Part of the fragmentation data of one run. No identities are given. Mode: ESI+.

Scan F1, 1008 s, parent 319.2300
135.1101|11
149.0727|6
179.1022|7
191.1249|14
197.2321|52
217.1855|24
273.2607|16
283.2232|7
301.2613|100
301.9395|9

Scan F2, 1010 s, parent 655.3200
181.0258|7
283.1093|8
313.1199|22
369.1823|39
487.1282|10
542.1789|5
543.1901|89
598.2398|9
599.2527|100
655.3129|50

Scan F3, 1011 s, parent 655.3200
369.2134|2
543.2872|11
598.5423|14
599.3353|100
600.0732|4

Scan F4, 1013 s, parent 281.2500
109.0882|5
123.0401|8
155.1376|5
169.1506|6
221.1884|6
223.1976|10
235.2511|10
245.2584|29
263.2560|100
264.2850|8

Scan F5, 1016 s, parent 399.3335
199.0423|7
255.1199|7
299.1709|51
339.2427|5
341.3044|100
343.1915|4
354.3642|3
363.2934|2
381.2765|27
382.2894|3

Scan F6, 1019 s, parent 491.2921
363.2959|2
417.2971|25
419.3198|4
435.2909|21
455.4253|8
473.3487|100
474.1094|6

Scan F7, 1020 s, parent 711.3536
255.2148|32
581.4830|55
651.5923|32
653.4518|75
679.5386|25
692.5850|31
693.5774|100
694.4832|35
702.2944|21
703.1036|33

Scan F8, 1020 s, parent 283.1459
123.1070|11
137.1409|9
141.0898|7
151.1493|11
177.1660|8
191.1839|6
227.1157|79
247.2656|49
265.2672|100
266.2857|9

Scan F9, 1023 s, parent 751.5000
600.5864|2
647.5515|5
648.5360|25
649.5460|100
733.5681|48
734.5342|7

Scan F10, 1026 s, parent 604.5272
140.0856|3
353.2584|7
380.2976|14
465.4708|20
491.6828|4
492.4561|100
493.1360|4
511.4005|4
586.4255|3
587.4355|16

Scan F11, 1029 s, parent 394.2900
109.1013|3
123.1171|3
140.1431|4
149.0595|3
177.1271|3
205.1220|100
337.1934|2
337.2732|2
338.1952|3
376.2853|2

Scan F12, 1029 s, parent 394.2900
205.1373|100
349.2849|2
375.3634|4
376.3546|10
377.3236|16

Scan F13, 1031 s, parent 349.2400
109.0458|9
123.0480|9
133.0154|9
149.0413|12
187.2020|9
191.0916|13
291.3013|10
293.2454|10
313.2808|12
331.2784|100

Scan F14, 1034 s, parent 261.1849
135.0034|18
139.0403|10
149.0270|33
163.0758|24
177.0742|100
187.0727|11
191.1999|18
205.1307|15
217.1834|14
243.1319|74

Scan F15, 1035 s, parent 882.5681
184.1076|5
298.1600|16
385.2661|11
467.3870|27
499.3543|21
581.4410|100
668.5377|21
750.6356|22
782.5505|50
865.6088|8

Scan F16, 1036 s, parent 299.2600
135.0523|64
149.0396|21
199.0893|11
241.1640|11
257.2164|13
263.2645|14
264.2576|25
271.3152|52
281.2212|100
282.3060|44

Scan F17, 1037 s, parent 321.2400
123.0110|9
151.1148|9
195.1628|6
219.1681|6
251.2687|7
263.2467|10
265.2697|9
285.3380|13
303.2691|100
321.2418|15

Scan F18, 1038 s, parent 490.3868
136.0523|1
140.1066|1
156.1381|1
223.1297|1
249.1455|1
335.2548|3
361.2708|1
377.2530|5
378.2601|13
490.3851|100

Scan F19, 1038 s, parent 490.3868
223.1107|5
335.2807|23
361.3245|8
377.3091|34
378.2945|100
378.9233|5
445.4109|4
472.4240|20
473.3912|7
474.4607|3

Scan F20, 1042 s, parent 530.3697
209.0620|10
235.0926|12
336.2900|17
373.1679|100
403.2934|15
404.2487|28
467.3870|10
485.3332|76
486.3973|11
512.4321|25

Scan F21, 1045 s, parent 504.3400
103.0390|100
104.0423|32
105.0431|15
121.0648|11
165.0910|12
166.0943|10
210.1203|7
279.2210|9
375.1921|10
504.3380|12

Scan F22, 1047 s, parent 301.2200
140.1003|38
149.0337|19
201.0825|16
217.0824|19
231.1311|17
245.2398|49
255.2931|34
264.1295|27
282.3038|26
283.2147|100

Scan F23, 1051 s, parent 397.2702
219.1254|11
271.1585|33
275.1581|40
323.2871|14
337.2849|23
341.2467|33
361.3521|14
378.3391|13
379.2890|100
380.2677|12

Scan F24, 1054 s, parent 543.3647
405.3919|73
483.3617|27
484.2799|16
485.3169|21
487.2329|21
498.5014|16
511.3458|22
525.4016|100
526.3939|47
535.0187|19

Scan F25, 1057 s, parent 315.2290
149.1745|16
215.2106|15
231.2379|17
233.1456|46
245.2374|19
257.2550|15
259.1763|19
287.3207|15
297.3364|100
298.3033|30

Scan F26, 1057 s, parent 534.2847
105.0699|100
111.0441|3
119.0490|15
121.0647|4
129.0546|3
176.9924|2
195.0027|14
249.1119|25
339.2890|3
340.2925|3

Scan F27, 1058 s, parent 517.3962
362.2667|3
363.2741|9
364.2818|3
388.2817|8
390.2975|3
431.3368|100
444.3443|3
461.3346|9
487.3990|12
517.3973|85

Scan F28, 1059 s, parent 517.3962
362.3322|7
363.3138|4
364.3355|25
390.3599|6
430.5057|4
431.4132|100
432.3060|3
461.3681|25
487.4610|43
499.4428|7

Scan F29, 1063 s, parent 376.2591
293.1906|30
302.1801|16
316.2631|9
318.3025|13
320.3837|11
330.2371|11
331.3280|13
357.2739|9
358.3001|100
359.2365|17

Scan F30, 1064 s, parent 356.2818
227.2216|3
268.1997|100
269.0480|3
282.3186|4
283.2678|5
313.2799|5
321.2979|4
338.3179|20
339.2696|11
341.2943|7

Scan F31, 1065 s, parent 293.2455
109.0868|9
137.0638|9
209.1435|11
221.2634|21
223.2148|10
235.2550|11
236.2611|16
237.1901|17
257.2213|16
275.2274|100

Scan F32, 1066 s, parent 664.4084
156.9462|36
229.1143|5
271.0533|26
551.3624|7
552.4432|7
573.3644|4
607.5884|7
608.4958|30
615.3214|100
646.5684|5

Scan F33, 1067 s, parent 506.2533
227.1681|7
265.2500|10
394.3465|7
419.3798|21
446.4271|5
448.4557|5
461.4810|6
487.4768|5
488.4783|34
489.3649|100

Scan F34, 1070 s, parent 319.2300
95.0856|8
119.0855|81
123.1167|11
135.0802|20
137.1323|12
149.0595|56
175.1116|13
197.1533|33
301.2157|23
319.2262|100

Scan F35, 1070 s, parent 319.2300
119.0241|20
149.0043|15
175.0825|7
179.1761|9
197.1024|55
201.0527|8
235.1674|8
263.1823|8
273.2196|8
301.2083|100

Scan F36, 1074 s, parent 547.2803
103.0391|4
133.0858|5
165.0907|3
349.2582|51
379.2555|3
393.3208|11
434.3723|4
435.3190|22
444.3817|4
461.3831|100

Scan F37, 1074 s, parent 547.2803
349.2939|25
434.4267|3
435.3749|40
460.5617|3
461.4662|100
462.3542|3
474.4619|3
517.5442|4
529.4601|26
530.4565|19

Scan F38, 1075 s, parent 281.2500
123.0326|3
151.1235|2
207.1048|3
223.1786|7
225.2559|2
235.2588|14
239.2462|3
245.2118|19
263.2116|100
264.0404|3

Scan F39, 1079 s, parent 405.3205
251.1979|100
279.0952|10
303.2036|20
304.2313|8
331.2858|27
333.3204|26
347.3771|10
387.3540|77
388.3414|14
390.3659|27

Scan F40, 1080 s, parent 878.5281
229.1531|12
271.0522|88
385.3408|17
457.3813|10
801.6100|8
815.4626|8
842.2683|11
843.5132|100
860.6582|9
861.7462|20

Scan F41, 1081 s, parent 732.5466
97.1011|4
99.1168|3
111.1169|4
117.0909|16
131.0701|5
133.0858|100
177.1119|26
184.0732|56
221.1378|2
257.2466|3

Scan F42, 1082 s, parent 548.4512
184.0731|9
281.1955|29
282.2015|16
307.2114|5
393.3206|25
394.3270|45
395.3318|12
436.3266|36
437.3311|29
548.4514|100

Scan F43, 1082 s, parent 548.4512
184.0639|4
281.2199|15
282.2296|5
393.3685|23
394.3933|24
395.3738|4
436.3690|100
437.3581|47
531.5089|4
540.6099|16

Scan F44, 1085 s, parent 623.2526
175.1116|14
255.0778|14
313.1199|10
369.1821|11
393.0859|30
449.1487|15
525.1802|15
567.1906|100
581.2419|9
623.2529|43

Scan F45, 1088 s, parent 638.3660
150.9713|29
165.1108|10
209.1263|12
277.2341|33
283.0884|38
321.2492|21
327.1433|14
509.2805|100
620.4409|24
621.4792|56

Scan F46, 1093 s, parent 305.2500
123.1097|5
151.0880|6
165.1456|5
219.1679|4
221.1630|8
231.1320|5
235.1733|4
263.2702|6
269.1963|12
287.2435|100

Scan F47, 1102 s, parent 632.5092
365.2774|5
433.4284|5
434.4051|6
477.4467|23
478.4731|33
519.5037|14
520.4630|100
521.1014|5
545.5338|8
546.5413|22

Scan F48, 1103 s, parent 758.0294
149.0450|32
184.0733|39
225.0435|16
281.0504|29
299.0613|58
340.0041|100
355.0695|25
359.0284|43
415.0350|20
645.4667|77

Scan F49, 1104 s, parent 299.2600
179.1970|6
199.1925|8
239.1477|7
241.2638|10
243.2149|16
246.2950|9
257.3139|11
263.2313|28
281.3476|100
282.3149|65

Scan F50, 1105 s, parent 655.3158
103.0390|4
181.0259|7
283.1087|8
313.1197|25
369.1820|47
487.1274|12
517.3496|11
543.1899|99
599.2532|100
655.3171|34

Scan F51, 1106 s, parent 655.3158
517.3638|7
543.3224|11
595.4921|3
597.5495|4
599.3531|100
609.4589|6
610.4837|8
611.4729|3
637.3923|11
638.3961|3

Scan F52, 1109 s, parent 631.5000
433.3900|28
477.4743|21
518.6252|7
519.4713|100
531.8387|7
545.5552|84
558.5479|6
575.5312|5
613.4798|5
616.5693|5

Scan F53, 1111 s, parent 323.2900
109.0786|8
123.1510|22
149.0967|14
177.2076|7
191.2134|10
201.1483|13
207.2325|6
267.2243|15
287.2914|28
305.3445|100

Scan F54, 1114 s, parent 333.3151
109.0811|25
123.0329|15
151.0937|27
191.1047|29
193.1191|16
205.1535|13
211.1209|36
273.3047|10
277.2048|11
315.2719|100

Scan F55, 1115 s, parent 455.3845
267.1894|14
323.3390|19
381.3271|16
395.3532|33
397.3599|20
409.3740|26
410.4064|71
437.4111|100
438.3898|40
455.3901|26

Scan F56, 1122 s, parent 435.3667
138.1275|1
140.1069|2
169.1194|4
281.2445|11
323.1048|4
323.2424|43
347.2550|1
363.3229|2
379.1664|3
435.3684|100

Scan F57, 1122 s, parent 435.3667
281.2596|6
323.2296|100
323.8878|6
377.3371|2
379.1722|19
417.3306|11
435.3710|8

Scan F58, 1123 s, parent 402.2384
318.1783|98
339.2795|38
343.2952|14
346.3442|11
357.2780|37
358.2569|10
366.3212|17
383.2737|60
384.3164|100
385.2638|35

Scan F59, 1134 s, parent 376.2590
291.1910|12
292.2690|22
293.1447|30
302.2635|17
316.2849|12
320.3515|14
341.2522|9
357.3445|10
358.2538|100
359.1749|18

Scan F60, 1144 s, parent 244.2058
174.2010|4
184.2252|13
191.1614|4
202.2474|6
209.1224|70
209.8474|5
216.2087|5
226.2014|44
227.1122|100
227.9136|6

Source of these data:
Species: Homo sapiens
MS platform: LTQ Orbitrap Velos
Preparation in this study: MPLEx chloroform/methanol extraction of cell monolayers; lipid (organic) phase analysed by LC-MS/MS on an LTQ Orbitrap Velos, positive mode, HSS T3 column.
Sample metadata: time: 36 h; material: primary human airway epithelial cells; method: lipidomics LC-MS/MS positive mode, HSS T3 column, LTQ Orbitrap Velos; treatment: mock infection
Data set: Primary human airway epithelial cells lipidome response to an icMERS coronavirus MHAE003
